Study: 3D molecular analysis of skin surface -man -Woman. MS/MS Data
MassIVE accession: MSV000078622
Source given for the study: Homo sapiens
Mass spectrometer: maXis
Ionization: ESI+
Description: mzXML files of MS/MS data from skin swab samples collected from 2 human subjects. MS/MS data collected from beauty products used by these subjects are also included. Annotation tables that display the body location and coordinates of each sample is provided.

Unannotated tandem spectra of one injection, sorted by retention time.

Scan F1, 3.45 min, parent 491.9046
(107.0472 472); (125.0581 407); (177.1107 490); (177.1336 555); (210.1175 518); (254.1494 472); (268.0601 500); (295.2028 472);
(321.2247 416); (322.1311 388); (381.4578 435); (401.1120 426); (448.1684 407); (461.2660 388); (463.2510 462); (465.8928 583);
(472.2880 426); (478.2263 398); (478.8792 453); (478.9140 444); (479.9030 416); (480.5701 462); (480.7986 444); (481.7704 509);
(483.2759 638); (489.3027 999); (489.7649 407); (490.2054 407)

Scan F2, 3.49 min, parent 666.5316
(133.0827 310); (134.0913 325); (139.0719 363); (155.9896 409); (177.1157 431); (188.0316 340); (221.1431 409); (267.1678 416);
(284.0756 333); (305.1580 469); (351.0128 333); (352.2067 371); (356.3413 325); (371.2246 356); (417.1325 340); (437.2324 333);
(438.4236 401); (525.3030 340); (542.1292 431); (555.1506 401); (568.1511 333); (578.9201 325); (589.9643 356); (650.6171 416);
(655.8857 325); (662.8292 348); (663.8844 545); (664.3970 999)

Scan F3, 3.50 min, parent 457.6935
(148.1217 300); (174.0302 335); (177.0857 307); (208.8328 280); (221.1372 293); (233.0598 335); (237.9957 300); (243.1278 636);
(245.0396 328); (245.1237 265); (251.1287 307); (254.1427 384); (261.1368 377); (283.1692 280); (327.1982 300); (345.1771 265);
(404.2377 307); (414.6776 272); (441.1525 286); (441.2528 307); (444.8991 447); (444.9224 314); (451.9111 999); (452.2638 384);
(455.2128 293)

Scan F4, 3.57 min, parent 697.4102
(176.1049 907); (194.0961 538); (209.0833 615); (228.9817 615); (232.2056 507); (249.1402 538); (264.0583 507); (299.1301 630);
(299.2058 538); (320.0382 615); (321.1640 784); (325.0948 584); (350.9797 768); (382.2431 615); (397.1765 615); (444.4692 538);
(452.8688 845); (513.3133 615); (521.1418 569); (528.0781 538); (540.3524 753); (563.1403 615); (622.6856 630); (649.4005 999);
(664.2292 615); (683.9421 630); (687.2087 615); (695.2289 553)

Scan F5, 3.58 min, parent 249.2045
(95.0516 850); (120.0886 790); (149.9826 418); (163.0890 626); (164.9850 567); (165.0361 805); (174.0067 343); (186.8849 328);
(189.0864 418); (191.1067 462); (201.1106 716); (205.1630 999); (207.1342 582); (213.1247 596); (228.0732 775); (231.0457 552);
(231.0941 418); (233.0795 492); (247.0994 730); (247.1081 656); (247.1592 626)

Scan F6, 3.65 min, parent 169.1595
(120.9733 526); (121.9710 365); (127.0484 419); (129.1110 140); (130.0095 999); (139.0674 398); (149.0313 483); (149.9669 376);
(152.1125 537); (154.9675 322); (158.0666 559); (165.9832 494)

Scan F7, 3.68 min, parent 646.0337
(107.9652 512); (177.1124 500); (205.0804 743); (225.1081 463); (238.9885 573); (259.1089 463); (307.1602 487); (353.1375 536);
(373.1290 719); (380.1375 658); (399.0741 500); (408.7553 597); (421.9625 561); (463.1480 487); (476.4308 621); (540.1164 853);
(552.0525 500); (571.6429 573); (581.3074 475); (581.9504 621); (595.6573 512); (635.3859 548); (636.3492 670); (636.9014 536);
(643.3351 548); (643.4029 999); (643.8989 962); (644.4136 561)

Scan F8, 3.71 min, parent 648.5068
(133.0910 999); (137.0591 827); (227.1187 562); (237.0637 749); (284.9115 624); (309.6865 718); (313.1134 515); (315.1165 577);
(349.8807 562); (390.1571 983); (415.2372 546); (421.0759 577); (439.1700 624); (441.2657 734); (442.1649 656); (447.2335 827);
(503.3139 702); (519.5803 921); (553.1212 640); (555.6716 562); (557.2158 656); (564.5244 749); (568.1895 546); (573.3424 671);
(625.9866 640); (632.5801 687); (645.8832 609); (646.8675 796)

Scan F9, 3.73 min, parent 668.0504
(135.0007 562); (163.0357 512); (177.0885 549); (249.1074 986); (303.7349 574); (331.1099 637); (331.2076 599); (332.1244 549);
(340.1609 487); (354.2077 500); (355.1182 637); (359.1491 487); (368.1988 487); (374.9607 475); (426.1212 662); (428.2062 587);
(456.0925 512); (473.1357 487); (486.1825 500); (527.0725 500); (529.1713 462); (614.0712 649); (624.6979 462); (648.7008 787);
(659.8825 599); (665.4091 999); (665.6195 649); (666.3156 574)

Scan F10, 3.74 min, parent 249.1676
(131.0013 660); (152.9875 525); (158.9912 576); (159.1166 779); (177.0065 610); (182.8379 525); (188.0237 711); (188.1629 610);
(189.0865 694); (191.9786 660); (199.9808 559); (207.9800 796); (208.9597 711); (216.1390 711); (219.0829 694); (222.2425 999);
(231.1578 677); (247.1719 576)

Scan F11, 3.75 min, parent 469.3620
(124.0477 584); (133.0819 661); (147.0825 769); (190.1002 937); (209.0805 691); (223.0590 753); (228.1665 630); (240.0294 784);
(243.1499 615); (251.1322 830); (254.1462 661); (257.0952 645); (265.1038 845); (283.0909 645); (287.1730 630); (325.1199 645);
(353.1713 661); (363.1195 676); (375.2267 615); (399.2333 553); (429.1086 676); (430.0984 907); (436.7302 599); (441.2451 784);
(447.2674 599); (461.9200 815); (467.2671 999); (467.4918 815)

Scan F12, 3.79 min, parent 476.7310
(139.0909 269); (168.1075 240); (177.1094 999); (177.9156 240); (190.1194 240); (199.1230 447); (218.0651 245); (221.1350 394);
(235.8125 240); (238.9547 216); (239.1554 230); (243.1540 375); (246.0439 283); (265.1645 466); (280.1725 312); (287.1696 230);
(309.1898 226); (331.1963 274); (368.2065 317); (397.2400 490); (402.9831 221); (403.2148 216); (416.9178 255); (441.2492 221);
(443.2159 216); (449.5089 216); (462.9812 312); (474.5565 240)

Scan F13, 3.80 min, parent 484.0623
(82.0585 895); (143.0873 913); (155.0989 775); (164.1479 723); (178.1174 741); (199.1258 689); (205.0976 861); (210.1154 723);
(230.0518 929); (232.1207 809); (237.0638 757); (258.1509 895); (259.0770 757); (267.1877 947); (283.1746 827); (342.1934 843);
(371.2141 809); (388.2574 775); (392.2037 775); (405.0027 757); (437.0962 895); (441.1668 775); (442.1525 741); (477.2781 999);
(481.1651 757); (481.2272 775); (481.2815 981); (482.2960 843)

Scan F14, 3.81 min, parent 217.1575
(111.0446 687); (113.9612 655); (133.9878 687); (174.9898 812); (180.2054 468); (187.9200 500); (201.0882 999); (210.1031 781);
(215.0871 640)

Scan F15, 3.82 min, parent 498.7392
(102.0689 609); (133.0864 494); (177.1133 574); (179.1172 723); (188.1049 551); (209.0833 505); (221.1460 551); (237.0729 448);
(238.0205 609); (243.1519 999); (244.1497 609); (283.1778 597); (287.1628 666); (291.0297 448); (298.1638 562); (309.1947 574);
(331.1968 517); (344.2169 551); (353.2272 448); (385.0490 448); (387.9241 574); (443.1487 459); (455.3025 459); (466.9113 758);
(490.2316 494); (491.1660 609); (496.9812 643); (497.1637 620)

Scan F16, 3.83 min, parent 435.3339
(108.9266 922); (154.0623 903); (181.0477 730); (190.0651 826); (193.1575 884); (215.1221 653); (217.0818 769); (265.1004 826);
(268.0437 672); (301.0154 884); (324.0802 672); (330.1041 653); (331.1208 845); (331.1787 807); (333.1660 711); (375.1803 788);
(381.1235 807); (389.2145 807); (392.0893 730); (392.2311 864); (395.1012 730); (399.0701 691); (402.3202 826); (414.1109 941);
(430.9156 999); (433.1294 845); (433.2193 769); (433.2566 691)

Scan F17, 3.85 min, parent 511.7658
(102.0689 558); (134.1006 452); (140.0641 463); (165.0899 473); (166.0884 568); (177.1097 662); (181.0852 515); (199.1286 536);
(208.1320 673); (210.0424 631); (221.1315 620); (243.1436 505); (260.9056 515); (265.1588 526); (306.9336 473); (309.1861 999);
(331.1823 558); (358.2222 494); (385.2287 473); (424.1274 589); (435.2178 463); (450.0784 463); (453.9619 568); (458.1217 505);
(504.8060 473); (505.9511 536); (506.2914 484); (509.2640 547)

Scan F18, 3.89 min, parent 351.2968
(91.9884 442); (117.9137 508); (142.1178 672); (159.0738 688); (166.8225 475); (179.0079 475); (179.0639 720); (185.0316 884);
(204.8695 524); (211.0730 655); (268.1119 720); (271.9472 639); (280.0623 639); (282.1440 557); (291.0159 999); (294.2187 884);
(294.3382 540); (299.1745 475); (304.8697 295); (331.0119 164); (348.8578 311); (349.0288 426); (349.1664 606); (349.1962 720);
(349.2593 328); (349.2890 164); (349.3523 279)

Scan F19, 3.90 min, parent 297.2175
(99.0422 494); (109.0989 433); (114.9509 482); (115.0576 602); (117.0661 542); (129.0703 722); (152.0609 590); (153.0858 578);
(157.9640 518); (162.1501 433); (167.9861 542); (189.0645 614); (203.9393 421); (209.1119 421); (209.9472 554); (211.0701 433);
(219.0886 530); (223.0707 578); (227.2175 494); (232.0932 554); (237.0849 505); (238.1063 409); (238.1370 445); (239.0826 590);
(245.1830 614); (257.2495 542); (261.1273 470); (279.1320 999)

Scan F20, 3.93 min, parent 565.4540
(114.9850 433); (131.0763 367); (155.1037 375); (157.8165 331); (177.0487 316); (190.1330 588); (217.1580 382); (235.0795 382);
(241.2700 338); (243.1498 734); (265.1581 999); (287.1708 698); (307.1635 316); (312.1002 323); (319.0278 367); (336.8623 448);
(355.1181 411); (405.0985 323); (469.7829 448); (492.1055 352); (533.9857 338); (545.3755 367); (554.6963 367); (557.6755 345);
(558.1836 375); (562.6207 367); (563.2675 404); (563.6619 382)

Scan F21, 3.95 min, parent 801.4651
(126.1015 384); (137.0591 575); (167.0667 444); (175.0344 333); (188.0481 373); (214.9177 474); (235.9345 313); (265.0970 303);
(277.0867 444); (303.0970 343); (323.0778 606); (343.1249 323); (351.8154 363); (359.1301 414); (391.2464 444); (398.9745 333);
(399.1385 999); (400.1478 505); (416.1336 363); (419.0729 434); (516.5909 414); (566.2179 343); (719.1754 706); (724.6873 464);
(738.0374 333); (787.2652 343); (798.6392 474); (799.3840 555)

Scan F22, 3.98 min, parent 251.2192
(81.0702 643); (107.1253 506); (137.1006 698); (145.8470 424); (151.1056 342); (155.0468 753); (165.0668 643); (166.1320 712);
(168.1796 602); (175.0713 493); (187.9827 466); (191.1033 589); (224.1687 534); (229.0689 397); (233.1494 520); (235.1162 438);
(237.0269 561); (239.2684 630); (249.1459 999)

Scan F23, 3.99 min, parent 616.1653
(117.0941 456); (191.1055 394); (204.0814 464); (209.0822 412); (213.7904 412); (232.1289 464); (249.0082 543); (262.0349 386);
(267.2526 420); (287.1020 473); (298.1637 500); (311.1027 561); (319.0172 447); (343.0919 429); (374.2327 526); (424.2789 447);
(435.1927 456); (504.2919 482); (505.6019 447); (511.6734 386); (514.6754 403); (527.1180 543); (561.1869 386); (587.0251 999);
(609.0176 526); (612.6813 447); (613.3498 823); (614.3580 456)

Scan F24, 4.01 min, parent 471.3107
(74.9848 462); (107.8452 411); (155.0988 369); (162.0696 386); (177.1088 730); (185.0939 462); (219.1033 353); (226.0793 294);
(235.0734 411); (238.7761 428); (247.1028 470); (256.0814 386); (257.8516 302); (258.1360 571); (261.1465 336); (296.0475 302);
(309.1455 999); (309.1839 453); (309.9175 319); (310.1462 504); (343.0844 420); (359.1489 378); (360.0205 311); (363.9348 302);
(419.2730 378); (449.2300 428); (450.2512 294); (469.2137 319)

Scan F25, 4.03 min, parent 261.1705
(132.9876 599); (147.1209 616); (149.0239 966); (151.0126 716); (165.0233 700); (177.0089 850); (192.9970 783); (199.0615 616);
(202.9006 783); (216.9380 799); (220.0202 650); (222.1177 566); (223.1301 283); (224.0971 533); (227.1605 550); (243.0968 999);
(259.0723 933); (259.1087 716)

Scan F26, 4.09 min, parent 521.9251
(102.0647 322); (177.1083 434); (188.0998 368); (210.1171 361); (221.0631 315); (221.1364 690); (232.1203 302); (279.8432 342);
(280.1753 322); (285.8422 342); (323.8648 296); (324.1944 394); (327.1531 375); (371.2226 427); (373.9090 368); (395.1797 309);
(431.1215 302); (440.5090 342); (459.9413 315); (496.1387 302); (507.4956 335); (513.2944 322); (519.1911 999); (519.2405 414);
(519.2874 440); (520.1904 618); (520.2490 302); (520.2874 453)

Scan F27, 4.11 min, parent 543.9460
(117.0897 670); (146.0922 856); (155.0938 713); (163.0407 728); (166.0883 656); (166.8919 799); (191.0669 728); (199.1252 713);
(210.1172 699); (221.1362 970); (243.1540 984); (274.9314 913); (279.8325 756); (295.1854 999); (315.2010 756); (323.8579 756);
(325.9273 728); (330.1943 870); (349.6945 756); (371.2324 984); (390.2198 785); (391.7069 713); (397.2491 813); (434.1181 870);
(460.5222 799); (487.2224 685); (500.9995 756); (539.5750 728)

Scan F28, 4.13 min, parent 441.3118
(132.9602 666); (158.0692 433); (175.0740 566); (177.1124 783); (183.0989 283); (191.0973 600); (196.8222 466); (236.1303 882);
(239.0777 983); (256.9675 933); (269.7142 716); (279.1609 649); (287.0145 683); (346.9839 816); (350.1750 999); (351.1176 666);
(354.9533 483); (357.9699 600); (383.1422 666); (393.0987 583); (397.0298 400); (403.8223 383); (407.1478 450); (423.1773 866);
(426.2733 483); (428.7747 649); (437.1418 400); (439.2527 583)

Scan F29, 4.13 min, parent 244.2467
(134.1191 170); (135.1164 215); (155.9773 69); (159.9686 261); (163.1425 115); (170.9156 234); (193.0690 238); (204.9950 174);
(205.1232 160); (208.1636 206); (212.1470 234); (226.1783 999)

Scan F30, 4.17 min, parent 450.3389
(105.0718 83); (111.0447 151); (113.0602 74); (117.0704 67); (155.0702 191); (156.0742 92); (157.8366 85); (181.0557 67);
(223.0619 70); (225.1081 68); (228.1301 79); (231.9509 68); (236.0782 92); (247.1248 113); (261.1209 88); (262.1122 76);
(271.0949 94); (298.1019 90); (326.1107 68); (351.0914 83); (360.9651 68); (390.2074 68); (403.8261 72); (412.7636 79);
(421.0269 97); (433.2079 999); (434.2098 279); (447.2998 76)
